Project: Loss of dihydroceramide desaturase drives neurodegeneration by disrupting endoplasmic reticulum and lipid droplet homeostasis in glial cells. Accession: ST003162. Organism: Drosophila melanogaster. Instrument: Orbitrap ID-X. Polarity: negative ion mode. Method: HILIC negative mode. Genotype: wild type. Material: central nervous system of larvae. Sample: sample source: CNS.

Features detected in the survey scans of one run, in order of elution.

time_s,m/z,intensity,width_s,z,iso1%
169,120.057,3.8e3,11,-,-
169,196.062,3.1e3,69,-,-
169,417.180,2.9e3,60,-,-
169,157.025,2.8e3,18,-,-
169,96.922,2.7e3,26,-,-
169,223.029,2.4e3,15,-,-
169,393.278,2.3e3,32,-,-
169,159.041,2.0e3,20,-,-
171,208.986,1.5e4,69,-,-
171,258.921,1.1e4,55,-,-
171,306.058,1.1e4,9,-,-
171,156.041,7.3e3,22,-,-
171,132.900,6.3e3,20,-,-
171,136.051,6.2e3,11,-,-
171,128.999,5.3e3,15,-,-
171,269.212,4.2e3,84,-,-
171,108.020,4.0e3,47,-,-
171,191.020,3.8e3,41,-,-
171,251.079,3.4e3,7,-,-
171,118.041,3.4e3,19,-,-
171,145.051,2.9e3,31,-,-
171,236.105,2.7e3,30,-,-
171,91.040,2.6e3,13,-,-
171,257.925,2.5e3,35,-,-
171,124.040,2.3e3,17,-,-
171,190.073,2.3e3,26,-,-
171,131.036,2.1e3,9,-,-
171,142.998,1.9e3,22,-,-
171,217.073,1.9e3,45,-,-
171,202.062,1.9e3,22,-,-
171,100.040,1.8e3,30,-,-
173,135.943,9.6e3,26,-,-
173,173.495,3.9e3,13,-,-
173,101.061,3.9e3,15,-,-
173,101.024,2.8e3,11,-,-
173,132.056,2.7e3,34,-,-
173,119.947,2.4e3,11,-,-
175,139.938,3.0e3,18,-,-
175,172.028,2.9e3,26,-,-
175,120.056,2.7e3,11,-,-
175,158.082,2.4e3,9,-,-
175,245.045,2.0e3,20,-,-
175,115.030,1.9e3,99,-,-
175,140.025,1.9e3,13,-,-
177,132.929,5.4e3,19,-,-
177,87.973,3.6e3,11,-,-
178,91.030,2.5e4,7,-,-
178,219.078,6.3e3,15,-,-
178,136.863,5.1e3,26,-,-
178,157.077,5.1e3,15,-,-
178,142.973,4.3e3,13,-,-
178,125.900,3.7e3,8,-,-
178,197.958,3.0e3,32,-,-
178,89.970,2.7e3,15,-,-
178,94.005,2.3e3,20,-,-
178,122.025,2.2e3,19,-,-
178,97.973,1.9e3,22,-,-
178,93.034,1.9e3,28,-,-
178,105.046,1.9e3,13,-,-
180,109.942,6.3e3,30,-,-
180,154.018,3.5e3,56,-,-
180,142.041,2.9e3,24,-,-
180,74.940,2.5e3,13,-,-
180,129.038,2.3e3,22,-,-
180,155.036,1.9e3,24,-,-
182,116.071,3.1e3,8,-,-
182,138.019,2.5e3,67,-,-
184,87.973,7.5e3,43,-,-
184,140.976,5.0e3,15,-,-
184,94.005,2.5e3,56,-,-
186,70.946,1.6e4,21,-,-
186,70.945,4.0e3,51,-,-
186,123.949,3.0e3,32,-,-
186,74.940,2.3e3,9,-,-
186,129.092,2.3e3,15,-,-
186,84.009,1.9e3,15,-,-
188,120.056,3.0e3,15,-,-
188,179.056,1.7e3,30,-,-
190,140.976,5.3e3,28,-,-
190,112.004,4.0e3,32,-,-
190,129.055,3.9e3,17,-,-
190,147.030,3.6e3,9,-,-
190,88.004,3.2e3,24,-,-
190,143.071,2.1e3,19,-,-
190,144.970,2.0e3,22,-,-
192,92.025,1.5e4,36,-,-
192,125.900,3.9e3,15,-,-
192,129.038,2.8e3,11,-,-
192,134.036,2.6e3,39,-,-
192,96.922,1.9e3,9,-,-
192,158.082,1.9e3,17,-,-
192,94.030,1.8e3,19,-,-
194,95.025,5.0e3,26,-,-
194,101.061,3.9e3,24,-,-
194,101.024,2.8e3,21,-,-
194,111.937,2.6e3,45,-,-
194,154.025,2.5e3,17,-,-
194,128.999,2.5e3,9,-,-
194,81.046,1.8e3,23,-,-
195,105.019,6.1e3,37,-,-
195,125.035,4.2e3,17,-,-
195,171.139,2.9e3,11,-,-
195,313.909,2.1e3,28,-,-
197,115.040,2.5e3,24,-,-
197,197.957,2.5e3,13,-,-
197,74.940,2.3e3,8,-,-
197,105.046,2.0e3,17,-,-
197,84.009,1.9e3,15,-,-
199,68.013,7.7e3,26,-,-
199,172.028,2.6e3,8,-,-
199,84.020,2.4e3,22,-,-
199,119.035,2.3e3,32,-,-
199,111.008,2.2e3,13,-,-
199,129.092,1.8e3,39,-,-
201,164.069,1.3e4,7,-,-
201,109.942,6.8e3,28,-,-
201,136.863,6.6e3,24,-,-
201,132.929,4.6e3,32,-,-
201,117.019,4.2e3,19,-,-
201,109.041,3.3e3,34,-,-
201,93.034,2.2e3,21,-,-
201,134.061,1.9e3,110,-,-
203,137.940,2.0e4,65,-,-
203,283.259,6.3e3,24,-,-
203,136.051,5.9e3,17,-,-
203,147.045,5.3e3,7,-,-
203,125.900,4.2e3,13,-,-
203,130.051,4.2e3,30,-,-
203,116.071,3.8e3,24,-,-
203,137.939,3.1e3,54,-,-
203,111.056,2.9e3,21,-,-
203,115.040,2.7e3,13,-,-
203,96.922,2.7e3,11,-,-
203,139.938,2.5e3,36,-,-
203,104.035,1.9e3,37,-,-
203,127.897,1.7e3,34,-,-
205,134.866,7.6e3,61,-,-
205,92.927,6.3e3,22,-,-
205,173.495,5.7e3,17,-,-
205,82.030,5.3e3,41,-,-
205,142.051,4.3e3,13,-,-
205,146.046,3.7e3,24,-,-
205,132.954,3.6e3,13,-,-
205,130.996,3.2e3,17,-,-
205,162.031,2.9e3,34,-,-
205,110.940,2.8e3,13,-,-
205,142.041,2.8e3,17,-,-
205,102.056,2.7e3,26,-,-
205,172.028,2.3e3,7,-,-
205,129.038,2.1e3,15,-,-
205,135.056,1.9e3,39,-,-
207,94.925,1.9e4,63,-,-
207,226.993,1.1e4,19,-,-
207,252.942,4.9e3,61,-,-
207,137.035,4.6e3,24,-,-
207,125.035,4.5e3,22,-,-
207,191.020,3.2e3,19,-,-
207,246.053,3.1e3,38,-,-
207,115.076,2.3e3,17,-,-
207,393.278,2.3e3,39,-,-
207,115.051,2.0e3,26,-,-
207,184.028,1.9e3,39,-,-
207,94.005,1.8e3,19,-,-
208,198.954,1.3e4,58,-,-
208,156.041,1.2e4,34,-,-
208,147.030,5.5e3,21,-,-
208,162.982,5.0e3,30,-,-
208,159.031,4.9e3,11,-,-
208,110.025,4.5e3,11,-,-
208,118.041,3.8e3,13,-,-
208,122.036,3.7e3,21,-,-
208,99.009,3.6e3,19,-,-
208,164.012,3.2e3,43,-,-
208,128.999,3.2e3,21,-,-
208,148.051,2.6e3,32,-,-
208,132.030,2.6e3,11,-,-
208,137.891,2.2e3,17,-,-
208,254.939,2.1e3,30,-,-
208,185.082,1.9e3,41,-,-
208,108.902,1.8e3,26,-,-
210,132.868,2.2e4,58,-,-
210,91.030,2.1e4,9,-,-
210,94.924,3.7e3,62,-,-
210,88.004,3.4e3,7,-,-
210,174.964,1.9e3,30,-,-
210,93.019,1.8e3,24,-,-
212,98.966,2.0e4,22,1,5
212,117.019,5.8e3,11,-,-
212,144.056,3.6e3,28,-,-
212,197.958,3.2e3,19,-,-
212,199.170,3.2e3,15,-,-
212,74.940,1.9e3,15,-,-
214,70.946,1.6e4,32,-,-
214,72.943,1.5e4,49,-,-
214,162.982,5.8e3,11,-,-
214,72.942,3.4e3,47,-,-
214,99.009,3.3e3,8,-,-
214,115.076,2.3e3,22,-,-
214,214.028,1.9e3,17,-,-
214,91.040,1.9e3,17,-,-
216,136.863,5.4e3,15,-,-
216,137.892,1.8e3,9,-,-
218,288.779,2.5e4,56,-,-
218,134.865,9.4e3,67,-,-
218,290.776,7.1e3,58,-,-
218,205.075,3.8e3,34,-,-
218,132.866,3.7e3,67,-,-
218,123.949,2.9e3,8,-,-
218,173.056,2.7e3,15,-,-
220,114.936,1.9e4,7,-,-
220,179.055,1.5e4,9,-,-
220,169.098,1.3e4,43,1,11
220,142.051,5.1e3,11,-,-
220,152.996,3.0e3,8,-,-
220,132.030,2.8e3,11,-,-
220,144.066,1.9e3,35,-,-
222,226.993,2.4e4,11,-,-
222,208.935,2.1e4,9,-,-
222,173.009,2.0e4,6,-,-
222,131.046,1.3e4,6,-,-
222,155.046,1.2e4,24,-,-
222,141.030,9.5e3,78,-,-
222,182.057,7.7e3,7,-,-
222,117.019,7.3e3,11,-,-
222,173.494,7.0e3,22,-,-
222,210.932,6.8e3,9,-,-
222,136.051,5.5e3,9,-,-
222,137.035,5.3e3,24,-,-
222,116.072,5.3e3,13,-,-
222,75.009,5.2e3,179,-,-
222,228.990,5.0e3,11,-,-
222,67.030,4.3e3,6,-,-
222,146.046,4.1e3,11,-,-
222,142.998,4.0e3,34,-,-
222,116.034,3.3e3,17,-,-
222,145.051,3.1e3,13,-,-
222,119.035,2.9e3,20,-,-
222,228.010,2.8e3,11,-,-
222,130.014,2.7e3,9,-,-
222,164.046,2.7e3,48,-,-
222,84.020,2.6e3,11,-,-
222,149.045,2.5e3,6,-,-
222,111.008,2.4e3,22,-,-
222,68.996,2.2e3,35,-,-
222,194.057,2.1e3,15,-,-
222,131.045,2.1e3,18,-,-
222,176.046,2.0e3,33,-,-
222,180.041,1.9e3,13,-,-
223,319.097,2.4e4,7,-,-
223,116.035,2.1e4,18,-,-
223,134.047,1.2e4,99,-,-
223,99.009,8.9e3,20,-,-
223,102.020,8.5e3,86,-,-
223,170.997,7.6e3,17,-,-
223,88.003,7.4e3,9,-,-
223,187.061,7.2e3,9,-,-
223,226.012,6.7e3,30,-,-
223,148.040,6.4e3,60,1,16
223,194.905,6.0e3,7,-,-
223,172.063,5.8e3,26,-,-
223,85.004,4.9e3,30,-,-
223,111.019,4.9e3,9,-,-
223,132.020,4.7e3,26,-,-
223,171.067,4.5e3,47,-,-
223,142.041,4.3e3,13,-,-
223,143.071,4.0e3,6,-,-
223,71.014,3.8e3,9,-,-
223,130.051,3.6e3,19,-,-
223,112.004,3.4e3,24,-,-
223,158.036,3.4e3,56,-,-
223,154.947,3.3e3,7,-,-
223,101.061,3.3e3,20,-,-
223,111.056,2.9e3,15,-,-
223,135.020,2.8e3,9,-,-
223,115.040,2.8e3,13,-,-
223,132.056,2.8e3,28,-,-
223,81.046,2.6e3,26,-,-
223,123.056,2.5e3,13,-,-
223,201.113,2.5e3,26,-,-
223,124.040,2.4e3,45,-,-
223,231.087,2.2e3,13,-,-
223,74.991,2.1e3,13,-,-
223,113.024,2.1e3,22,-,-
223,94.030,2.0e3,19,-,-
223,170.036,2.0e3,50,-,-
223,173.047,1.9e3,50,-,-
223,169.062,1.9e3,78,-,-
223,78.959,1.9e3,18,-,-
223,145.014,1.8e3,86,-,-
223,173.082,1.8e3,65,-,-
223,72.993,1.7e3,22,-,-
225,305.081,2.3e4,7,-,-
225,255.229,1.7e4,91,-,-
225,76.970,1.7e4,11,-,-
225,283.259,1.1e4,20,-,-
225,88.039,8.7e3,13,-,-
225,110.025,5.0e3,28,-,-
225,129.056,4.9e3,18,-,-
225,199.170,4.5e3,48,-,-
225,131.090,4.5e3,15,-,-
225,171.102,4.1e3,39,-,-
225,139.015,4.0e3,7,-,-
225,108.020,3.9e3,20,-,-
225,139.051,3.1e3,47,-,-
225,154.087,3.1e3,39,-,-
225,134.061,3.0e3,20,-,-
225,117.046,2.9e3,15,-,-
225,112.040,2.7e3,22,-,-
225,159.066,2.7e3,11,-,-
225,157.087,2.4e3,20,-,-
225,110.940,2.1e3,37,-,-
225,96.985,2.1e3,43,-,-
225,117.056,2.1e3,97,-,-
225,84.009,1.9e3,61,-,-
225,273.076,1.8e3,50,-,-
225,104.025,1.7e3,35,-,-
225,103.015,1.7e3,11,-,-
227,111.009,5.0e3,17,-,-
227,129.018,4.4e3,24,-,-
227,99.926,2.7e3,17,-,-
227,136.040,2.5e3,31,-,-
227,215.056,2.5e3,18,-,-
227,127.897,2.5e3,17,-,-
229,91.029,1.1e4,20,-,-
229,154.026,5.3e3,13,-,-
229,71.014,3.6e3,17,-,-
229,115.076,2.6e3,24,-,-
229,100.040,2.5e3,33,-,-
229,144.020,2.5e3,7,-,-
229,99.045,2.3e3,15,-,-
229,138.019,2.1e3,50,-,-
229,127.040,2.1e3,22,-,-
229,216.015,2.1e3,18,-,-
229,312.909,1.9e3,15,-,-
231,131.091,1.8e4,9,-,-
231,90.010,1.8e4,28,-,-
231,126.903,1.3e4,24,-,-
231,80.965,1.2e4,178,-,-
231,120.057,5.3e3,33,-,-
231,105.046,3.5e3,17,-,-
231,171.139,3.0e3,30,-,-
231,118.030,2.2e3,33,-,-
231,254.011,1.7e3,17,-,-
233,135.028,8.4e3,7,-,-
233,154.947,5.9e3,11,-,-
233,141.030,5.7e3,9,-,-
233,172.958,5.1e3,13,-,-
233,109.041,5.0e3,18,-,-
233,144.056,4.0e3,15,-,-
233,130.051,3.8e3,18,-,-
233,127.051,3.7e3,18,-,-
233,158.082,3.0e3,63,-,-
233,146.046,2.7e3,18,-,-
233,259.130,2.7e3,17,-,-
233,103.004,2.6e3,20,-,-
233,295.808,2.6e3,39,-,-
233,236.005,2.5e3,15,-,-
233,133.052,2.3e3,59,-,-
233,136.891,2.2e3,11,-,-
233,87.003,1.9e3,16,-,-
234,125.900,5.4e3,24,-,-
234,102.056,5.0e3,18,-,-
234,93.035,3.7e3,18,-,-
234,165.040,2.9e3,11,-,-
234,94.030,2.7e3,15,-,-
234,173.082,2.4e3,11,-,-
236,194.906,5.8e3,15,-,-
236,132.020,4.8e3,15,-,-
236,86.025,2.5e3,41,-,-
238,101.024,6.4e3,31,-,-
238,109.942,4.5e3,32,-,-
238,93.019,3.8e3,37,-,-
238,159.041,3.2e3,7,-,-
238,124.040,3.2e3,11,-,-
238,131.035,3.1e3,33,-,-
238,117.928,2.1e3,15,-,-
238,156.066,1.8e3,43,-,-
240,76.970,1.7e4,13,-,-
240,154.947,8.4e3,13,-,-
240,171.067,5.1e3,13,-,-
240,171.102,4.8e3,15,-,-
240,129.056,4.8e3,15,-,-
240,76.969,4.2e3,13,-,-
240,101.061,4.1e3,24,-,-
240,85.004,4.0e3,32,-,-
240,143.108,3.8e3,24,-,-
240,92.034,2.8e3,28,-,-
240,215.033,2.7e3,11,-,-
240,74.991,2.5e3,18,-,-
240,117.046,2.4e3,24,-,-
240,146.036,2.4e3,65,-,-
240,120.020,2.4e3,11,-,-
240,126.031,2.0e3,31,-,-
240,96.960,1.9e3,11,-,-
240,160.015,1.9e3,102,-,-
240,94.005,1.8e3,19,-,-
242,191.020,9.7e3,56,-,-
242,143.035,6.4e3,101,-,-
242,100.986,6.1e3,33,-,-
242,173.495,5.7e3,41,-,-
